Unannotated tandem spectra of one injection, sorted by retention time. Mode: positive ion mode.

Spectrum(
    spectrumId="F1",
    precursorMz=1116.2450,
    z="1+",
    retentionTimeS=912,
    mz_array=[683.992, 744.048, 818.042, 832.175, 892.068, 905.138, 906.148, 920.171, 980.108, 993.153, 994.134, 995.099, 1009.180, 1010.142, 1010.735, 1068.171, 1082.217, 1083.118],
    intensity_array=[0.038, 0.035, 0.095, 0.081, 0.079, 0.126, 0.485, 0.102, 0.129, 0.158, 1.000, 0.089, 0.060, 0.533, 0.041, 0.058, 0.468, 0.041]
)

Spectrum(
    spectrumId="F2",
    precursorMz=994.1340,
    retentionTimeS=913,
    mz_array=[146.974, 148.968, 209.914, 221.054, 225.003, 281.002, 298.888, 327.023, 327.921, 340.945, 401.062, 460.934, 534.967, 535.935, 594.845, 655.873, 729.637, 730.046],
    intensity_array=[0.257, 1.000, 0.151, 0.371, 0.205, 0.461, 0.165, 0.332, 0.270, 0.343, 0.349, 0.418, 0.192, 0.521, 0.509, 0.376, 0.160, 0.629]
)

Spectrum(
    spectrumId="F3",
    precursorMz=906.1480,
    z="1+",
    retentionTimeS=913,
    mz_array=[147.165, 148.985, 222.119, 280.759, 327.195, 340.821, 344.826, 345.937, 401.212, 460.869, 534.905, 535.915, 595.253, 595.918, 655.875, 714.094, 728.954, 729.937],
    intensity_array=[0.291, 0.472, 0.165, 0.160, 0.226, 0.183, 0.177, 0.143, 0.230, 0.235, 0.342, 0.359, 0.198, 0.292, 0.441, 0.179, 0.331, 1.000]
)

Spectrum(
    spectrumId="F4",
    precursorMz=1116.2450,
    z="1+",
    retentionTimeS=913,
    mz_array=[149.045, 167.055, 221.084, 225.043, 239.095, 299.062, 355.070, 359.028, 418.995, 534.969, 594.937, 595.937, 609.989, 669.956, 728.921, 729.922, 743.974, 817.993],
    intensity_array=[0.427, 0.595, 0.396, 0.338, 1.000, 0.525, 0.427, 0.316, 0.328, 0.303, 0.313, 0.320, 0.288, 0.291, 0.498, 0.946, 0.497, 0.350]
)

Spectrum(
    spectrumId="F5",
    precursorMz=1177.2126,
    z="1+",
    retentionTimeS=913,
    mz_array=[893.050, 906.776, 966.050, 967.044, 981.148, 1053.104, 1054.147, 1054.700, 1055.157, 1056.185, 1069.139, 1070.232, 1071.149, 1072.201, 1143.234],
    intensity_array=[0.029, 0.026, 0.052, 0.258, 0.044, 0.049, 0.142, 0.077, 1.000, 0.069, 0.028, 0.114, 0.691, 0.043, 0.350]
)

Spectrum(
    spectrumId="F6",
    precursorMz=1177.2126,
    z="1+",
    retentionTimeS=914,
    mz_array=[167.055, 226.952, 239.094, 254.720, 299.061, 355.070, 400.490, 418.994, 460.951, 478.961, 575.381, 668.957, 670.955, 744.972, 788.894, 790.887, 804.938, 878.958],
    intensity_array=[0.502, 0.273, 0.844, 0.276, 0.473, 0.272, 0.348, 0.331, 0.312, 0.353, 0.294, 0.305, 0.330, 0.477, 0.340, 1.000, 0.463, 0.529]
)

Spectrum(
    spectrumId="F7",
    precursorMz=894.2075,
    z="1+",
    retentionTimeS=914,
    mz_array=[281.047, 326.926, 355.150, 356.063, 357.089, 414.953, 417.100, 429.018, 431.182, 476.938, 638.126, 639.064, 699.082, 773.149, 787.118, 861.186, 876.641, 877.223],
    intensity_array=[0.451, 0.413, 0.349, 0.274, 0.343, 0.631, 0.361, 0.252, 0.595, 0.337, 0.286, 0.864, 0.331, 0.669, 0.301, 1.000, 0.342, 0.256]
)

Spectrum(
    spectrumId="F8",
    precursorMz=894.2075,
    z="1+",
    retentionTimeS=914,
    mz_array=[167.055, 239.095, 299.062, 300.062, 301.061, 326.407, 355.071, 357.068, 359.027, 366.099, 395.164, 395.786, 554.279, 596.516, 653.539, 662.054, 686.837, 810.925],
    intensity_array=[0.448, 0.848, 1.000, 0.273, 0.365, 0.261, 0.614, 0.548, 0.445, 0.288, 0.334, 0.301, 0.291, 0.302, 0.307, 0.307, 0.286, 0.291]
)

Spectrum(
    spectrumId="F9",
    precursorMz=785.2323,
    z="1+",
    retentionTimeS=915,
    mz_array=[484.405, 517.622, 568.789, 575.324, 580.963, 647.539, 648.532, 649.425, 679.811, 716.485, 717.546, 718.023, 725.344, 726.159, 727.334, 749.837, 767.572, 768.509],
    intensity_array=[0.088, 0.082, 0.101, 0.106, 0.095, 0.246, 0.706, 0.877, 0.077, 0.690, 1.000, 0.192, 0.072, 0.195, 0.075, 0.142, 0.101, 0.144]
)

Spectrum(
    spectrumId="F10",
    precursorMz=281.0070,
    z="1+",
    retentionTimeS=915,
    mz_array=[72.963, 207.021, 249.018, 251.097, 254.943, 264.993, 266.078, 267.015],
    intensity_array=[0.180, 0.023, 0.213, 0.025, 0.034, 1.000, 0.029, 0.241]
)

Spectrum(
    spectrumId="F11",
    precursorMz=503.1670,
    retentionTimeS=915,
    mz_array=[72.998, 147.051, 148.996, 221.103, 239.056, 281.009, 281.741, 299.111, 324.865, 326.922, 340.919, 344.910, 359.005, 415.094],
    intensity_array=[0.266, 0.337, 0.454, 0.201, 0.034, 1.000, 0.021, 0.215, 0.038, 0.259, 0.145, 0.104, 0.033, 0.091]
)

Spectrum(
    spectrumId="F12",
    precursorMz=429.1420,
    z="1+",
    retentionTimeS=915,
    mz_array=[72.991, 91.105, 147.006, 148.981, 206.998, 324.966, 341.026, 342.794, 359.103, 361.689],
    intensity_array=[0.929, 0.035, 0.200, 0.610, 0.072, 0.385, 1.000, 0.021, 0.345, 0.024]
)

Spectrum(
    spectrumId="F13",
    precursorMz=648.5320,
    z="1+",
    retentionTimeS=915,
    mz_array=[395.573, 396.241],
    intensity_array=[0.778, 1.000]
)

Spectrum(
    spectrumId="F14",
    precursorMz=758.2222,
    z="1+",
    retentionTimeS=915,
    mz_array=[91.057, 149.045, 167.055, 221.084, 225.043, 239.095, 281.051, 285.010, 295.103, 299.062, 341.018, 344.976, 355.070, 359.028, 415.036, 429.088, 475.003, 503.107],
    intensity_array=[0.032, 0.086, 0.150, 0.098, 0.115, 0.246, 0.154, 0.029, 0.034, 1.000, 0.068, 0.050, 0.317, 0.515, 0.363, 0.281, 0.030, 0.147]
)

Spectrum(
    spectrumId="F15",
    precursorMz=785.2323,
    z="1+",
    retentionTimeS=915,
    mz_array=[93.007, 103.011, 105.890, 112.100, 161.976, 174.071, 184.073, 194.240, 197.889, 235.848, 268.334, 276.258, 327.200, 393.833, 447.542, 636.951, 648.516, 649.516],
    intensity_array=[0.195, 0.234, 0.175, 0.204, 0.255, 0.234, 0.360, 0.248, 0.260, 0.325, 0.370, 0.274, 0.291, 0.343, 0.315, 0.321, 0.788, 1.000]
)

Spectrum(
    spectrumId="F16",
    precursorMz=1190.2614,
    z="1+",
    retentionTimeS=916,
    mz_array=[892.114, 905.052, 906.094, 979.123, 980.177, 987.460, 994.150, 1055.455, 1067.214, 1067.676, 1068.201, 1069.262, 1083.189, 1084.216, 1085.151, 1156.262],
    intensity_array=[0.026, 0.020, 0.060, 0.057, 0.207, 0.026, 0.047, 0.029, 0.156, 0.039, 1.000, 0.052, 0.026, 0.237, 0.028, 0.059]
)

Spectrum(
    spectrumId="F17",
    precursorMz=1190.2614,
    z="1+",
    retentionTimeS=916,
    mz_array=[167.055, 225.042, 239.094, 240.096, 299.061, 300.061, 355.070, 359.028, 418.994, 461.951, 475.002, 594.935, 595.938, 647.510, 669.954, 729.923, 783.485, 803.935],
    intensity_array=[0.457, 0.257, 1.000, 0.166, 0.461, 0.221, 0.469, 0.369, 0.224, 0.203, 0.204, 0.176, 0.155, 0.158, 0.260, 0.202, 0.170, 0.228]
)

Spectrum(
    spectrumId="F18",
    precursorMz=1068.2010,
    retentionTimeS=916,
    mz_array=[147.005, 148.991, 207.016, 220.987, 224.860, 280.950, 327.070, 403.064, 460.970, 461.825, 535.004, 535.991, 595.946, 668.804, 669.215, 669.930, 714.777, 715.837],
    intensity_array=[0.451, 1.000, 0.347, 0.828, 0.182, 0.399, 0.147, 0.160, 0.552, 0.265, 0.345, 0.527, 0.531, 0.155, 0.208, 0.221, 0.310, 0.399]
)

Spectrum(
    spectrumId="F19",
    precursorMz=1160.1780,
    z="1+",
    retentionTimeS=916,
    mz_array=[744.053, 817.950, 877.934, 906.087, 950.890, 951.977, 965.116, 966.098, 1039.137, 1040.093, 1041.070, 1054.221, 1126.958, 1127.438, 1128.144, 1128.692, 1129.198, 1144.196],
    intensity_array=[0.024, 0.020, 0.037, 0.027, 0.027, 0.113, 0.028, 0.155, 0.089, 0.779, 0.059, 0.033, 0.033, 0.042, 1.000, 0.049, 0.068, 0.024]
)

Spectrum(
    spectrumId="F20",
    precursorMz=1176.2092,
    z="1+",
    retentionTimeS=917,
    mz_array=[891.976, 965.223, 966.071, 980.093, 1053.176, 1053.586, 1054.175, 1055.265, 1069.195, 1070.100, 1070.950, 1142.126, 1159.830, 1160.304],
    intensity_array=[0.024, 0.037, 0.152, 0.047, 0.088, 0.028, 1.000, 0.058, 0.067, 0.713, 0.048, 0.206, 0.046, 0.054]
)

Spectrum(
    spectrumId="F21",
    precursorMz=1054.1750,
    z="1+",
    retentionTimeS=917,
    mz_array=[147.116, 149.053, 150.090, 221.122, 240.299, 402.069, 461.872, 534.876, 535.217, 535.983, 593.891, 595.968, 714.907, 715.757, 728.869, 774.237, 788.925, 789.952],
    intensity_array=[0.089, 0.438, 0.155, 0.243, 0.068, 0.227, 0.240, 0.124, 0.060, 0.252, 0.136, 0.185, 0.128, 0.235, 0.068, 0.106, 1.000, 0.085]
)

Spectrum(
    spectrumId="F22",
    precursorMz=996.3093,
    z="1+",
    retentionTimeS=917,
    mz_array=[340.981, 370.994, 373.205, 475.065, 477.454, 488.899, 562.994, 563.329, 637.064, 725.175, 741.241, 785.284, 799.141, 873.155, 875.269, 889.432, 928.273, 961.581],
    intensity_array=[0.189, 0.162, 0.134, 0.150, 0.144, 0.133, 0.264, 0.122, 0.352, 1.000, 0.321, 0.126, 0.207, 0.319, 0.161, 0.156, 0.120, 0.200]
)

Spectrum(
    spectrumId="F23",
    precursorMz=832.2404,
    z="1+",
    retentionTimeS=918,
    mz_array=[266.983, 281.070, 324.947, 341.109, 355.107, 369.007, 400.836, 414.918, 429.205, 445.258, 503.121, 577.130, 696.726, 763.932, 764.351, 799.179, 814.728, 815.537],
    intensity_array=[0.173, 0.222, 0.068, 0.163, 1.000, 0.107, 0.070, 0.067, 0.177, 0.092, 0.211, 0.403, 0.131, 0.085, 0.094, 0.465, 0.104, 0.385]
)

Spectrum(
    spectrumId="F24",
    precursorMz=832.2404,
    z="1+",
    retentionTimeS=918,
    mz_array=[116.841, 148.075, 148.082, 159.988, 196.862, 197.120, 239.095, 246.939, 299.062, 303.087, 324.379, 338.248, 355.070, 359.029, 497.509, 624.487, 636.328, 768.093],
    intensity_array=[0.162, 0.170, 0.158, 0.163, 0.176, 0.208, 0.318, 0.177, 0.365, 0.189, 0.220, 0.201, 1.000, 0.212, 0.223, 0.227, 0.214, 0.235]
)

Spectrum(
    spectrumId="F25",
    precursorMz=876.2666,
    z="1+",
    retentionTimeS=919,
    mz_array=[266.997, 281.064, 324.973, 341.121, 355.044, 371.102, 429.089, 445.089, 489.344, 503.083, 637.229, 694.815, 808.475, 831.771, 841.544, 858.512, 859.393, 861.517],
    intensity_array=[0.129, 0.272, 0.172, 0.084, 1.000, 0.487, 0.436, 0.278, 0.101, 0.129, 0.121, 0.074, 0.083, 0.086, 0.122, 0.153, 0.508, 0.101]
)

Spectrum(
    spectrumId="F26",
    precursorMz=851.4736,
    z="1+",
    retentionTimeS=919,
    mz_array=[92.049, 94.083, 210.118, 232.902, 326.019, 471.763, 647.511, 694.370, 715.499],
    intensity_array=[0.026, 0.024, 0.042, 0.052, 0.051, 0.058, 1.000, 0.060, 0.126]
)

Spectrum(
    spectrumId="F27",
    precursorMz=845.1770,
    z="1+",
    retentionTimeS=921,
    mz_array=[147.049, 149.031, 207.014, 221.081, 225.085, 266.985, 281.108, 285.062, 326.930, 340.941, 344.907, 401.006, 460.825, 535.019, 594.963, 652.941, 668.985, 669.941],
    intensity_array=[0.237, 0.509, 0.076, 0.445, 0.076, 0.084, 0.216, 0.055, 0.110, 0.055, 0.057, 0.206, 0.240, 0.706, 0.556, 0.117, 1.000, 0.070]
)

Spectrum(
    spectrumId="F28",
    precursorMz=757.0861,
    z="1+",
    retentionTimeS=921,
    mz_array=[147.084, 148.923, 221.221, 280.914, 281.972, 299.073, 326.879, 344.877, 400.755, 401.079, 460.847, 475.295, 534.938, 580.896, 594.899, 652.926, 669.007, 669.835],
    intensity_array=[0.107, 0.140, 0.044, 0.076, 0.026, 0.032, 0.104, 0.044, 0.048, 0.065, 0.033, 0.026, 0.309, 0.057, 0.131, 0.091, 1.000, 0.078]
)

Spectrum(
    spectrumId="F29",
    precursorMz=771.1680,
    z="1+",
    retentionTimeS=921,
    mz_array=[147.101, 149.040, 221.025, 225.196, 239.014, 264.796, 281.143, 284.839, 326.934, 401.022, 460.900, 461.311, 479.312, 578.967, 595.022, 595.667, 595.973, 666.771],
    intensity_array=[0.234, 0.400, 0.365, 0.056, 0.048, 0.041, 0.117, 0.057, 0.051, 0.110, 0.188, 0.058, 0.034, 0.050, 1.000, 0.046, 0.034, 0.032]
)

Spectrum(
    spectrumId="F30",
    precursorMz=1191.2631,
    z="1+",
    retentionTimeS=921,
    mz_array=[893.074, 907.158, 921.131, 979.164, 980.130, 981.126, 995.108, 1067.240, 1068.251, 1069.208, 1070.203, 1084.122, 1085.092, 1157.189],
    intensity_array=[0.034, 0.066, 0.021, 0.033, 0.052, 0.195, 0.069, 0.045, 0.176, 1.000, 0.058, 0.021, 0.212, 0.198]
)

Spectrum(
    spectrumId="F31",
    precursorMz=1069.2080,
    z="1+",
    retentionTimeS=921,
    mz_array=[147.084, 149.009, 151.031, 206.767, 221.018, 358.963, 400.848, 401.800, 460.806, 462.922, 534.940, 537.005, 594.739, 595.730, 597.129, 671.107, 716.801, 729.001],
    intensity_array=[0.472, 0.575, 0.241, 0.197, 1.000, 0.187, 0.211, 0.208, 0.219, 0.172, 0.330, 0.339, 0.166, 0.191, 0.174, 0.162, 0.310, 0.194]
)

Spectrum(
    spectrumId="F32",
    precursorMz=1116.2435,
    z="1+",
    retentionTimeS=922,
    mz_array=[832.104, 905.125, 906.124, 980.137, 993.200, 994.185, 995.265, 1009.161, 1010.166, 1082.240],
    intensity_array=[0.029, 0.056, 0.237, 0.024, 0.163, 1.000, 0.063, 0.054, 0.251, 0.056]
)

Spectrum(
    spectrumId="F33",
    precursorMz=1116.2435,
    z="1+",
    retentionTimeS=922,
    mz_array=[167.055, 225.043, 239.095, 240.096, 299.062, 359.029, 418.995, 534.970, 535.970, 594.937, 595.937, 608.990, 609.990, 728.922, 729.922, 742.974, 743.974, 817.993],
    intensity_array=[0.636, 0.236, 1.000, 0.229, 0.305, 0.213, 0.189, 0.194, 0.241, 0.243, 0.291, 0.218, 0.267, 0.397, 0.775, 0.283, 0.574, 0.383]
)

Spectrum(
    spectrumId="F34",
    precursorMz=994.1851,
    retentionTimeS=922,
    mz_array=[147.082, 149.061, 207.064, 221.088, 222.133, 281.052, 327.061, 400.915, 460.896, 461.976, 534.890, 536.024, 594.991, 595.908, 654.854, 655.920, 729.036, 729.973],
    intensity_array=[0.563, 1.000, 0.224, 0.994, 0.289, 0.422, 0.208, 0.385, 0.274, 0.350, 0.308, 0.289, 0.608, 0.546, 0.236, 0.451, 0.435, 0.786]
)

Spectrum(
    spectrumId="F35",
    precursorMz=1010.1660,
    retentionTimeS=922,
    mz_array=[146.981, 149.025, 221.047, 222.013, 281.081, 326.791, 359.105, 400.887, 460.836, 461.755, 534.846, 536.029, 594.950, 595.644, 595.954, 655.961, 729.158, 729.980],
    intensity_array=[0.362, 0.783, 1.000, 0.422, 0.697, 0.355, 0.241, 0.315, 0.416, 0.328, 0.274, 0.665, 0.904, 0.256, 0.554, 0.494, 0.243, 0.340]
)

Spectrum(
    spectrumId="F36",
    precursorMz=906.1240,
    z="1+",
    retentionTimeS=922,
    mz_array=[147.140, 149.013, 221.136, 222.132, 281.126, 401.001, 460.965, 461.892, 534.870, 535.918, 594.882, 595.749, 596.073, 641.919, 654.800, 655.878, 728.973, 729.994],
    intensity_array=[0.336, 0.629, 0.442, 0.144, 0.554, 0.387, 0.356, 0.534, 0.163, 0.298, 0.568, 0.423, 0.575, 0.156, 0.246, 0.487, 0.637, 1.000]
)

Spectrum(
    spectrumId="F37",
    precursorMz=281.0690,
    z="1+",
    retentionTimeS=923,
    mz_array=[72.952, 91.081, 248.918, 264.976, 266.909, 267.276],
    intensity_array=[0.180, 0.033, 0.227, 1.000, 0.155, 0.057]
)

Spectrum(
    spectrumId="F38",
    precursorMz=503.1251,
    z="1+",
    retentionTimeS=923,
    mz_array=[72.949, 91.096, 147.018, 148.999, 221.042, 281.070, 298.990, 324.940, 326.903, 327.265, 341.000, 345.039, 415.113],
    intensity_array=[0.242, 0.027, 0.304, 0.324, 0.113, 1.000, 0.214, 0.035, 0.257, 0.050, 0.134, 0.121, 0.039]
)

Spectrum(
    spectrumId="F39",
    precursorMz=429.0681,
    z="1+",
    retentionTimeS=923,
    mz_array=[72.956, 146.946, 149.001, 166.158, 167.088, 206.957, 224.801, 324.950, 326.081, 341.041, 358.287, 358.881],
    intensity_array=[0.688, 0.135, 0.389, 0.041, 0.064, 0.140, 0.127, 0.141, 0.034, 1.000, 0.041, 0.248]
)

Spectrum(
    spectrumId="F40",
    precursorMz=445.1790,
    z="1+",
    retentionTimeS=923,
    mz_array=[73.053, 74.026, 90.907, 147.126, 148.986, 149.857, 206.988, 223.207, 324.886, 340.690, 341.015, 342.205, 359.022, 359.414],
    intensity_array=[1.000, 0.095, 0.055, 0.103, 0.472, 0.076, 0.139, 0.088, 0.092, 0.061, 0.733, 0.100, 0.252, 0.141]
)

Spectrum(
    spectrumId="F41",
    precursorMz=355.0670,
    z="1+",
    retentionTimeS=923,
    mz_array=[73.013, 267.019, 267.802, 268.145, 268.898, 285.011, 285.331, 286.282],
    intensity_array=[1.000, 0.496, 0.088, 0.065, 0.094, 0.303, 0.138, 0.052]
)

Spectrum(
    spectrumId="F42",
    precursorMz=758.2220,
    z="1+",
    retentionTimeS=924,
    mz_array=[91.057, 149.045, 167.055, 221.084, 225.043, 239.095, 281.051, 285.009, 295.103, 299.062, 341.018, 344.977, 355.070, 359.028, 415.037, 429.089, 475.003, 503.107],
    intensity_array=[0.032, 0.093, 0.180, 0.107, 0.122, 0.209, 0.154, 0.045, 0.039, 1.000, 0.086, 0.061, 0.298, 0.532, 0.385, 0.281, 0.030, 0.141]
)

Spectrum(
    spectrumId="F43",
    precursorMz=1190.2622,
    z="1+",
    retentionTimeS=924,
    mz_array=[891.064, 892.091, 905.138, 906.096, 979.143, 980.130, 987.522, 994.178, 1054.070, 1066.380, 1067.194, 1068.182, 1069.154, 1083.105, 1084.144, 1084.628, 1085.270, 1156.207],
    intensity_array=[0.029, 0.034, 0.021, 0.059, 0.046, 0.217, 0.022, 0.038, 0.021, 0.021, 0.158, 1.000, 0.056, 0.043, 0.362, 0.027, 0.023, 0.062]
)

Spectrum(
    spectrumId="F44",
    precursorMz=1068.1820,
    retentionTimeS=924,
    mz_array=[147.069, 149.056, 208.035, 221.017, 222.107, 224.921, 267.125, 299.100, 400.142, 400.849, 401.978, 461.052, 534.878, 596.050, 669.100, 712.854, 714.766, 716.187],
    intensity_array=[0.266, 0.879, 0.187, 1.000, 0.287, 0.176, 0.227, 0.263, 0.170, 0.244, 0.186, 0.360, 0.311, 0.258, 0.235, 0.194, 0.301, 0.159]
)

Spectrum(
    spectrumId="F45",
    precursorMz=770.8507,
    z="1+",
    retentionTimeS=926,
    mz_array=[110.065, 122.032, 158.964, 226.951, 294.938, 313.307, 346.071, 362.927, 386.267],
    intensity_array=[0.051, 0.052, 0.127, 1.000, 0.089, 0.074, 0.082, 0.410, 0.073]
)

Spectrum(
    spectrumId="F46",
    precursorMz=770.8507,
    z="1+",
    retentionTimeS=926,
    mz_array=[226.974, 294.833, 363.005, 429.330, 430.943, 483.179, 497.291, 498.894, 565.596, 566.888, 579.251, 628.101, 634.423, 634.908, 697.689, 702.807, 703.248, 753.621],
    intensity_array=[0.031, 0.043, 0.133, 0.029, 0.618, 0.039, 0.096, 0.600, 0.080, 0.624, 0.029, 0.048, 0.062, 1.000, 0.026, 0.540, 0.040, 0.070]
)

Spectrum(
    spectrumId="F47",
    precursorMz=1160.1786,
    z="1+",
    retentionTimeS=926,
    mz_array=[757.201, 817.081, 877.084, 905.212, 950.640, 951.053, 965.057, 1024.148, 1039.103, 1052.813, 1053.164, 1092.919, 1125.803, 1127.147, 1128.063, 1128.380, 1136.688, 1143.057],
    intensity_array=[0.041, 0.065, 0.045, 0.104, 0.046, 0.221, 0.221, 0.045, 1.000, 0.045, 0.256, 0.046, 0.058, 0.948, 0.041, 0.043, 0.045, 0.077]
)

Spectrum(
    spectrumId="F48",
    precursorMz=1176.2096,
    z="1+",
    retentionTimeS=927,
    mz_array=[891.959, 904.808, 964.991, 966.080, 980.160, 1040.143, 1053.073, 1053.719, 1054.181, 1054.994, 1055.297, 1069.015, 1069.434, 1070.127, 1070.665, 1071.010, 1142.120, 1145.735],
    intensity_array=[0.028, 0.021, 0.042, 0.172, 0.062, 0.027, 0.138, 0.030, 1.000, 0.040, 0.030, 0.076, 0.045, 0.963, 0.025, 0.067, 0.116, 0.020]
)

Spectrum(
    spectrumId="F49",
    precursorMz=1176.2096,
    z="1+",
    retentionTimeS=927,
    mz_array=[202.185, 239.095, 261.815, 327.022, 522.922, 569.687, 668.953, 743.969, 757.028, 788.890, 789.885, 791.327, 803.934, 877.959, 1045.382],
    intensity_array=[0.376, 0.667, 0.471, 0.485, 0.588, 0.456, 0.540, 1.000, 0.500, 0.906, 0.981, 0.573, 0.555, 0.685, 0.533]
)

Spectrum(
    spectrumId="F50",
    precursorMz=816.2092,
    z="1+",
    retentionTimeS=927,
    mz_array=[147.097, 147.106, 147.114, 147.123, 221.084, 223.063, 225.042, 234.049, 239.094, 295.103, 299.061, 355.070, 359.028, 371.101, 373.081, 429.088, 591.788, 654.124],
    intensity_array=[0.094, 0.195, 0.161, 0.084, 0.167, 0.290, 0.194, 0.082, 0.254, 0.283, 0.294, 1.000, 0.397, 0.296, 0.126, 0.281, 0.078, 0.098]
)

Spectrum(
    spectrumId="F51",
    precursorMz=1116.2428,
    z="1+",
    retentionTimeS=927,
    mz_array=[817.991, 832.107, 905.126, 906.120, 907.108, 920.123, 993.186, 994.176, 995.220, 1009.123, 1010.178, 1011.221, 1082.193],
    intensity_array=[0.028, 0.043, 0.080, 0.329, 0.030, 0.024, 0.176, 1.000, 0.087, 0.122, 0.695, 0.049, 0.083]
)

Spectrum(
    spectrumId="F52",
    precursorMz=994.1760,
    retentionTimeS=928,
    mz_array=[147.018, 148.984, 149.965, 221.096, 222.119, 281.061, 341.011, 400.965, 401.917, 460.942, 461.912, 536.049, 594.981, 595.965, 654.979, 655.950, 729.003, 729.931],
    intensity_array=[0.446, 1.000, 0.250, 0.937, 0.283, 0.295, 0.282, 0.334, 0.254, 0.383, 0.224, 0.353, 0.454, 0.720, 0.298, 0.343, 0.386, 0.568]
)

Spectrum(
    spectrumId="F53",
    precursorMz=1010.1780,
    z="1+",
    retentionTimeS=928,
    mz_array=[147.114, 149.056, 221.085, 222.162, 225.014, 281.000, 326.930, 400.950, 460.862, 461.942, 535.066, 536.066, 594.915, 595.953, 654.966, 655.929, 728.983, 729.972],
    intensity_array=[0.478, 1.000, 0.641, 0.199, 0.241, 0.219, 0.176, 0.272, 0.174, 0.213, 0.228, 0.287, 0.511, 0.262, 0.212, 0.310, 0.280, 0.370]
)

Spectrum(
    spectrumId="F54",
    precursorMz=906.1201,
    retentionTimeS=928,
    mz_array=[147.061, 149.110, 221.144, 280.993, 324.995, 326.946, 344.957, 400.936, 460.979, 461.891, 534.971, 535.932, 594.951, 595.915, 655.852, 713.024, 728.897, 730.023],
    intensity_array=[0.228, 0.440, 0.308, 0.299, 0.135, 0.337, 0.154, 0.185, 0.624, 0.234, 0.297, 0.219, 0.378, 0.634, 0.168, 0.157, 0.415, 1.000]
)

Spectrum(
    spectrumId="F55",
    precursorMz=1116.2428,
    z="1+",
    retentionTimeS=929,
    mz_array=[149.045, 167.055, 221.084, 225.043, 239.095, 299.062, 359.028, 534.970, 535.970, 594.937, 595.937, 608.988, 609.989, 728.921, 729.922, 742.973, 743.973, 817.992],
    intensity_array=[0.394, 0.642, 0.418, 0.324, 0.866, 0.446, 0.313, 0.333, 0.293, 0.401, 0.407, 0.320, 0.361, 0.624, 1.000, 0.413, 0.667, 0.538]
)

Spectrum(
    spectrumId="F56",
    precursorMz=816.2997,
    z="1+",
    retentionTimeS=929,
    mz_array=[94.884, 120.022, 145.114, 264.301, 355.071, 455.391, 725.211, 787.360],
    intensity_array=[0.218, 0.283, 0.329, 0.344, 1.000, 0.542, 0.465, 0.445]
)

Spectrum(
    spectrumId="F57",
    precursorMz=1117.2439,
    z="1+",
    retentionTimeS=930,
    mz_array=[833.086, 905.152, 906.118, 907.138, 921.174, 993.251, 994.208, 995.166, 996.252, 1009.054, 1010.237, 1011.156, 1083.282],
    intensity_array=[0.025, 0.028, 0.058, 0.252, 0.022, 0.053, 0.147, 1.000, 0.049, 0.026, 0.059, 0.506, 0.030]
)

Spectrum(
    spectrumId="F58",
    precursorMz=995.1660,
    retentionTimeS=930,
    mz_array=[147.062, 149.008, 221.079, 222.153, 281.009, 400.978, 460.860, 461.887, 462.884, 535.978, 536.924, 595.943, 596.959, 654.860, 656.890, 728.971, 729.972, 730.974],
    intensity_array=[0.460, 1.000, 0.717, 0.227, 0.312, 0.192, 0.361, 0.196, 0.245, 0.307, 0.218, 0.417, 0.573, 0.315, 0.440, 0.241, 0.183, 0.559]
)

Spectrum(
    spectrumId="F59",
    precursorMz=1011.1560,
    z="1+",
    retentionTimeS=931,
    mz_array=[147.001, 149.054, 221.056, 222.033, 326.914, 400.992, 401.881, 460.992, 462.952, 535.056, 536.867, 594.962, 595.875, 596.956, 655.934, 656.982, 729.822, 730.879],
    intensity_array=[0.595, 1.000, 0.447, 0.314, 0.258, 0.513, 0.305, 0.506, 0.623, 0.258, 0.495, 0.231, 0.560, 0.620, 0.261, 0.352, 0.241, 0.768]
)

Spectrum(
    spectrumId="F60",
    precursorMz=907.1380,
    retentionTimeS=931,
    mz_array=[147.130, 149.011, 150.049, 221.022, 281.133, 284.978, 341.175, 345.896, 400.922, 402.931, 461.918, 594.936, 596.166, 596.945, 641.899, 656.827, 729.917, 730.955],
    intensity_array=[0.407, 0.764, 0.188, 0.291, 0.196, 0.234, 0.287, 0.313, 0.262, 0.348, 0.474, 0.208, 0.207, 1.000, 0.243, 0.267, 0.193, 0.841]
)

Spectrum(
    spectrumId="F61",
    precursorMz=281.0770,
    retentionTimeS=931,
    mz_array=[72.960, 249.148, 254.976, 265.060, 266.785, 267.284],
    intensity_array=[0.213, 0.160, 0.023, 1.000, 0.101, 0.042]
)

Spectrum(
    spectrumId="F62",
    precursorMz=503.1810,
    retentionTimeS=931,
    mz_array=[72.969, 147.079, 149.034, 166.897, 221.087, 281.009, 281.993, 298.951, 299.305, 325.003, 326.959, 341.183, 344.938, 398.948, 415.225, 432.998],
    intensity_array=[0.331, 0.103, 0.405, 0.034, 0.156, 1.000, 0.087, 0.311, 0.078, 0.027, 0.321, 0.043, 0.292, 0.036, 0.029, 0.036]
)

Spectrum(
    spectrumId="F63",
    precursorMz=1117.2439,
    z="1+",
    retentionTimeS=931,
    mz_array=[149.045, 167.055, 221.084, 225.043, 239.095, 299.062, 534.971, 536.969, 594.938, 595.938, 596.936, 610.987, 728.923, 729.923, 730.921, 743.974, 744.973, 818.991],
    intensity_array=[0.344, 0.549, 0.348, 0.280, 0.786, 0.340, 0.264, 0.214, 0.225, 0.209, 0.373, 0.250, 0.370, 0.465, 1.000, 0.338, 0.583, 0.432]
)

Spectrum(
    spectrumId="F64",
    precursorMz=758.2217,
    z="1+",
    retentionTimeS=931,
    mz_array=[91.057, 149.045, 167.055, 184.073, 221.084, 225.043, 239.095, 281.051, 295.103, 299.061, 341.018, 344.976, 355.070, 359.028, 415.036, 429.088, 503.107],
    intensity_array=[0.031, 0.065, 0.158, 0.026, 0.087, 0.108, 0.210, 0.129, 0.037, 1.000, 0.052, 0.052, 0.271, 0.472, 0.352, 0.262, 0.133]
)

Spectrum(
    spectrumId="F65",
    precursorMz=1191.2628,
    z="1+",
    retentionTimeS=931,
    mz_array=[355.062, 430.983, 906.091, 907.166, 979.192, 979.910, 980.324, 981.178, 994.104, 995.202, 1067.269, 1068.249, 1069.159, 1070.219, 1084.122, 1085.177, 1114.555, 1157.240],
    intensity_array=[0.028, 0.044, 0.031, 0.071, 0.034, 0.047, 0.060, 0.339, 0.041, 0.231, 0.060, 0.182, 1.000, 0.067, 0.083, 0.691, 0.028, 0.086]
)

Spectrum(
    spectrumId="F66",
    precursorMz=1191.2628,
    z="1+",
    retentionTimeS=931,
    mz_array=[167.055, 225.042, 239.095, 240.095, 299.062, 355.071, 356.070, 357.067, 359.028, 360.030, 418.995, 594.935, 608.989, 669.960, 670.951, 730.920, 804.938, 818.987],
    intensity_array=[0.452, 0.260, 1.000, 0.171, 0.515, 0.631, 0.344, 0.292, 0.386, 0.212, 0.193, 0.188, 0.156, 0.210, 0.240, 0.318, 0.222, 0.244]
)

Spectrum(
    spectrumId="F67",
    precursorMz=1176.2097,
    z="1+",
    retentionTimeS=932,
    mz_array=[965.125, 966.119, 1052.850, 1053.223, 1053.675, 1054.149, 1055.078, 1069.101, 1070.113, 1071.094, 1142.157, 1154.128],
    intensity_array=[0.037, 0.135, 0.056, 0.079, 0.097, 0.978, 0.067, 0.072, 1.000, 0.045, 0.110, 0.031]
)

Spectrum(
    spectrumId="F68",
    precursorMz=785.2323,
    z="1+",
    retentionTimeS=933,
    mz_array=[90.027, 149.872, 184.073, 362.882, 551.495, 603.480],
    intensity_array=[0.304, 0.545, 1.000, 0.815, 0.800, 0.963]
)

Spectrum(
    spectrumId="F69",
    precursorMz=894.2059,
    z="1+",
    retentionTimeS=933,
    mz_array=[281.107, 355.071, 357.018, 415.131, 417.036, 430.094, 431.046, 474.959, 476.117, 489.119, 505.132, 638.121, 639.041, 773.110, 787.247, 861.327, 876.645, 877.318],
    intensity_array=[0.343, 0.375, 0.456, 0.425, 0.333, 0.431, 0.463, 0.303, 0.264, 0.271, 0.292, 0.517, 1.000, 0.348, 0.348, 0.329, 0.440, 0.723]
)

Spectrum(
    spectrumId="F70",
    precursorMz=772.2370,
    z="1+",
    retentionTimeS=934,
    mz_array=[295.082, 369.109, 415.060, 443.079, 498.874, 499.966, 567.807, 568.144, 635.651, 635.973, 665.257, 703.705, 704.054, 727.503, 728.621, 754.571, 755.424, 755.786],
    intensity_array=[0.295, 0.272, 0.186, 0.296, 0.226, 0.220, 0.292, 0.387, 0.201, 0.724, 0.736, 0.263, 0.333, 1.000, 0.825, 0.272, 0.349, 0.717]
)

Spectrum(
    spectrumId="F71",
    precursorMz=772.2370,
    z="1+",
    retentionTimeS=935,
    mz_array=[112.107, 117.845, 156.110, 175.050, 197.081, 205.797, 226.952, 259.101, 314.674, 334.055, 405.178, 494.957, 498.398, 544.968],
    intensity_array=[0.262, 0.236, 0.278, 0.299, 1.000, 0.314, 0.420, 0.312, 0.403, 0.370, 0.355, 0.370, 0.385, 0.343]
)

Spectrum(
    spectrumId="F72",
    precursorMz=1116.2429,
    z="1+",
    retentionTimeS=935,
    mz_array=[905.119, 906.096, 920.167, 993.167, 993.597, 994.181, 994.907, 995.271, 1009.144, 1010.129, 1011.164, 1100.052],
    intensity_array=[0.037, 0.132, 0.023, 0.141, 0.037, 1.000, 0.047, 0.044, 0.134, 0.872, 0.056, 0.021]
)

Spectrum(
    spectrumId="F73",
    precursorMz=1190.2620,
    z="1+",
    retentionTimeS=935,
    mz_array=[684.060, 892.080, 906.121, 979.103, 980.130, 993.255, 994.197, 1067.220, 1067.656, 1068.167, 1068.711, 1069.311, 1083.262, 1083.605, 1084.187, 1085.036, 1114.432, 1156.336],
    intensity_array=[0.046, 0.093, 0.160, 0.105, 0.414, 0.077, 0.341, 0.130, 0.068, 1.000, 0.095, 0.067, 0.079, 0.095, 0.932, 0.059, 0.044, 0.073]
)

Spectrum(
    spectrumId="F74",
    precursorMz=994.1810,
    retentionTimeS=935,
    mz_array=[147.050, 149.070, 221.040, 281.012, 284.875, 327.931, 400.939, 460.888, 461.869, 594.977, 595.990, 640.914, 655.024, 655.894, 669.938, 728.948, 729.832, 730.148],
    intensity_array=[0.506, 1.000, 0.717, 0.329, 0.182, 0.168, 0.363, 0.281, 0.316, 0.706, 0.397, 0.218, 0.422, 0.193, 0.255, 0.236, 0.170, 0.435]
)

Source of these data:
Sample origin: Komagataella phaffii
Acquired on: Orbitrap ID-X
This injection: method: reverse phase, positive mode, MSn (MS3) on Orbitrap ID-X; material: yeast cells
Study: Komagataella phaffii lipids RP IDX
Tags: yeast, RP, lipids
